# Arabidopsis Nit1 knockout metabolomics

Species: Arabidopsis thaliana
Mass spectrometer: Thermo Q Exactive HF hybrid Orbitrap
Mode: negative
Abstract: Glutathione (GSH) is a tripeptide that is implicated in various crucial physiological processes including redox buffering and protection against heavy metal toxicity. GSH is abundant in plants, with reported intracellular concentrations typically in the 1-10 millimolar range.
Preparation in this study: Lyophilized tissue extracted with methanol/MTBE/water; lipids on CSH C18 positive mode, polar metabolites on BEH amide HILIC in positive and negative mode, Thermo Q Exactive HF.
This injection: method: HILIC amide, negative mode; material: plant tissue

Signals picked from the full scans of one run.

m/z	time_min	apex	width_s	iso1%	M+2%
253.0567	9.40	1.0e6	3	-	-
163.0605	9.40	8.5e5	4	-	-
445.1934	9.40	7.1e5	4	-	-
105.0182	9.40	6.8e5	4	-	-
695.4410	9.40	5.5e5	3	-	-
410.2122	9.40	4.7e5	3	-	-
193.0348	9.40	3.0e5	11	-	-
142.9977	9.40	3.0e5	3	-	-
356.1709	9.40	2.9e5	4	-	-
241.0918	9.42	4.0e5	4	-	-
71.0125	9.42	3.0e5	13	-	-
171.0406	9.42	2.7e5	3	-	-
355.0887	9.44	3.8e5	3	-	-
147.0290	9.45	1.7e6	9	-	-
669.2111	9.45	1.6e6	2	24	9
241.0119	9.45	1.2e6	2	10	2
677.2750	9.45	9.6e5	2	36	-
763.1937	9.45	3.7e5	2	-	-
115.0026	9.46	2.0e6	9	-	-
601.1399	9.46	1.6e6	3	21	8
503.1623	9.46	1.1e6	3	22	-
637.1833	9.46	9.5e5	2	30	9
231.9316	9.46	7.6e5	3	-	-
699.2218	9.46	7.3e5	2	28	-
254.0155	9.46	6.0e5	10	-	-
636.2006	9.46	5.7e5	2	-	-
62.9068	9.46	5.0e5	2	-	-
61.0189	9.46	3.5e5	2	-	-
539.1394	9.46	3.4e5	2	-	-
135.0289	9.47	1.0e6	6	-	-
273.0384	9.47	6.2e5	3	10	-
274.1048	9.49	4.4e5	2	-	-
184.9851	9.49	4.2e5	8	-	-
145.0973	9.50	3.0e6	2	8	-
151.0061	9.50	7.8e5	3	-	-
282.0655	9.50	2.9e5	3	-	-
334.1261	9.50	2.9e5	2	-	-
135.0289	9.51	1.9e6	4	-	-
223.0458	9.51	9.1e5	16	-	-
194.9460	9.51	6.0e5	6	-	-
176.9352	9.51	3.0e5	7	-	-
134.0168	9.52	9.8e5	5	-	-
131.0816	9.54	2.7e6	2	6	-
135.0480	9.54	5.4e5	3	4	-
181.9466	9.54	2.8e5	11	-	-
146.9650	9.54	2.3e6	4	-	-
147.0290	9.54	1.5e6	7	-	-
151.0061	9.54	1.2e6	3	4	-
101.0232	9.54	7.5e5	6	-	-
175.0241	9.54	7.4e5	17	-	-
294.0835	9.54	5.3e5	6	13	-
111.0076	9.54	4.6e5	11	-	-
88.0392	9.54	4.3e5	5	-	-
159.9644	9.54	4.2e5	12	-	-
135.0175	9.54	3.5e5	11	-	-
207.0144	9.54	3.5e5	18	-	-
250.0182	9.54	3.3e5	5	-	-
71.0125	9.54	2.8e5	16	-	-
217.9916	9.54	2.8e5	5	-	-
258.0387	9.55	2.8e6	2	7	2
351.1414	9.55	3.0e5	2	-	-
357.0002	9.57	5.9e5	7	-	-
112.9848	9.57	4.4e5	5	-	-
260.0890	9.57	4.4e5	4	-	-
352.9973	9.57	3.5e5	2	-	-
96.9684	9.59	2.8e6	4	-	-
289.0333	9.60	2.0e6	4	7	-
135.0289	9.60	1.8e6	12	-	-
151.0061	9.60	8.4e5	6	-	-
202.1194	9.60	2.8e5	3	-	-
519.0528	9.60	2.7e5	4	14	-
422.0881	9.61	5.2e5	2	16	-
459.1363	9.61	4.7e5	2	14	-
387.1149	9.65	3.1e6	2	14	3
341.1092	9.65	9.9e5	2	14	-
439.0865	9.65	8.1e5	2	13	-
112.9845	9.65	5.5e5	17	-	-
507.1574	9.65	2.9e5	2	20	-
342.0881	9.66	4.5e5	3	15	-
357.1044	9.66	4.2e5	5	13	-
129.0183	9.67	7.2e5	17	7	-
111.0076	9.67	4.2e5	7	-	-
179.0191	9.67	3.6e5	19	4	-
662.1036	9.68	9.7e5	2	25	5
166.0430	9.68	9.5e5	16	-	-
540.0546	9.68	6.0e5	2	16	-
203.0193	9.68	4.8e5	9	-	-
288.0841	9.68	3.0e5	4	14	-
221.0301	9.69	2.8e6	9	7	2
325.0780	9.69	5.9e5	3	13	-
418.0846	9.70	4.4e5	4	12	-
453.0665	9.70	3.3e5	5	14	-
204.9986	9.70	3.1e5	14	-	-
357.0000	9.71	7.0e5	4	7	-
322.0184	9.71	7.0e5	4	-	-
78.9577	9.72	3.4e5	10	-	-
519.0528	9.73	2.8e6	3	13	5
615.1191	9.73	1.2e6	4	21	7
481.0607	9.73	2.7e5	4	19	-
355.0887	9.73	3.3e6	5	12	3
500.1023	9.73	7.2e5	2	22	-
319.0310	9.73	5.0e5	8	-	-
112.9361	9.73	4.2e5	1	-	-
301.0205	9.73	3.5e5	14	11	-
593.0902	9.75	1.8e6	2	18	6
101.0232	9.75	7.2e5	3	-	-
198.0169	9.75	5.4e5	5	-	-
689.1561	9.75	3.8e5	2	25	-
667.1274	9.76	1.7e6	2	19	7
83.2646	9.76	3.5e5	3	-	-
114.9319	9.77	3.2e6	2	-	-
447.0044	9.77	2.7e6	2	12	7
334.9753	9.77	2.3e6	2	7	9
322.9752	9.77	1.1e6	2	-	-
132.0294	9.77	8.7e5	4	-	-
372.9673	9.77	7.9e5	2	-	-
469.0333	9.77	7.8e5	2	-	-
308.9960	9.77	5.0e5	2	-	-
320.9595	9.77	3.2e5	2	-	-
135.0289	9.79	8.3e5	5	-	-
269.0548	9.80	2.0e6	4	8	-
174.9554	9.80	3.5e5	23	-	-
606.0759	9.83	1.0e6	3	19	5
146.9650	9.84	1.8e6	5	-	-
302.1362	9.84	5.6e5	6	10	-
261.0731	9.84	4.4e5	5	-	-
260.1255	9.84	4.0e5	2	-	-
89.0232	9.84	3.0e5	5	-	-
289.1158	9.84	8.2e5	2	-	-
184.9851	9.84	4.5e5	3	-	-
318.9980	9.85	8.4e5	1	-	-
91.0025	9.87	2.1e6	32	-	-
198.9183	9.87	3.7e5	4	-	-
259.8396	9.87	2.9e5	5	-	-
95.8035	9.88	3.2e5	4	-	-
198.9269	9.88	3.0e5	4	-	-
97.9582	9.89	2.8e6	4	-	-
176.9162	9.89	3.8e6	4	-	-
195.9264	9.89	3.6e6	4	-	-
79.9560	9.89	7.0e5	4	-	-
178.9121	9.89	3.2e5	4	-	-
95.8024	9.89	3.1e5	4	-	-
218.9050	9.90	3.2e5	6	-	-
216.9091	9.91	3.3e6	6	-	-
96.9423	9.91	1.5e6	4	-	-
314.8772	9.91	5.0e5	5	-	-
535.0379	9.91	4.9e5	2	-	-
232.8832	9.91	4.2e5	6	-	-
330.8421	9.91	3.2e5	6	-	-
336.8592	9.93	3.8e5	5	-	-
346.8146	9.94	3.7e5	6	-	-
101.0233	9.95	6.8e5	14	-	-
112.9361	9.95	4.6e5	5	-	-
91.0025	9.96	2.2e6	283	-	-
282.9533	9.96	1.5e6	2	-	-
184.9851	9.96	8.4e5	3	-	-
115.0026	9.96	6.8e5	2	-	-
231.9316	9.96	5.7e5	2	-	-
259.0132	9.96	5.7e5	2	-	-
149.0446	9.96	5.3e5	2	-	-
147.0290	9.96	5.0e5	3	-	-
173.0085	9.96	4.6e5	2	-	-
135.0289	9.96	4.0e5	2	-	-
263.0082	9.96	3.5e5	3	-	-
154.9978	9.96	3.4e5	3	-	-
179.0555	9.96	3.3e5	3	-	-
318.9980	9.97	3.1e6	2	-	-
306.9981	9.97	1.6e6	2	-	-
195.0505	9.97	1.2e6	2	7	-
209.0300	9.97	1.0e6	2	-	-
221.0301	9.97	1.0e6	2	9	-
96.9680	9.97	8.1e5	4	-	-
293.0189	9.97	7.3e5	1	-	-
359.0407	9.97	6.4e5	1	-	-
247.0460	9.97	5.0e5	2	-	-
288.9874	9.97	3.8e5	2	-	-
175.0241	9.97	3.3e5	2	-	-
129.0183	9.97	2.9e5	3	-	-
261.0732	9.97	2.8e5	2	-	-
275.0414	9.97	3.7e5	2	-	-
259.0227	9.98	4.8e5	3	-	-
418.0435	9.99	1.7e6	2	16	3
164.9342	9.99	4.9e5	4	17	15
272.9593	10.00	4.0e6	3	28	27
302.1361	10.00	3.0e6	3	11	1
114.9876	10.00	2.9e6	2	3	14
130.9826	10.00	1.6e6	2	2	18
115.9884	10.00	4.0e5	4	10	-
284.1255	10.00	3.9e5	3	18	-
165.9391	10.00	3.2e5	4	-	-
324.1055	10.01	5.2e5	3	17	12
386.9398	10.01	3.8e5	3	-	-
306.9396	10.01	3.8e6	5	26	27
148.9681	10.01	2.9e5	6	13	18
182.9295	10.03	5.5e5	5	14	-
96.9684	10.04	8.4e5	7	-	-
224.9086	10.04	5.0e5	7	-	-
425.0813	10.04	2.7e5	2	13	-
187.8605	10.07	8.0e5	4	-	-
189.8576	10.07	5.1e5	3	-	-
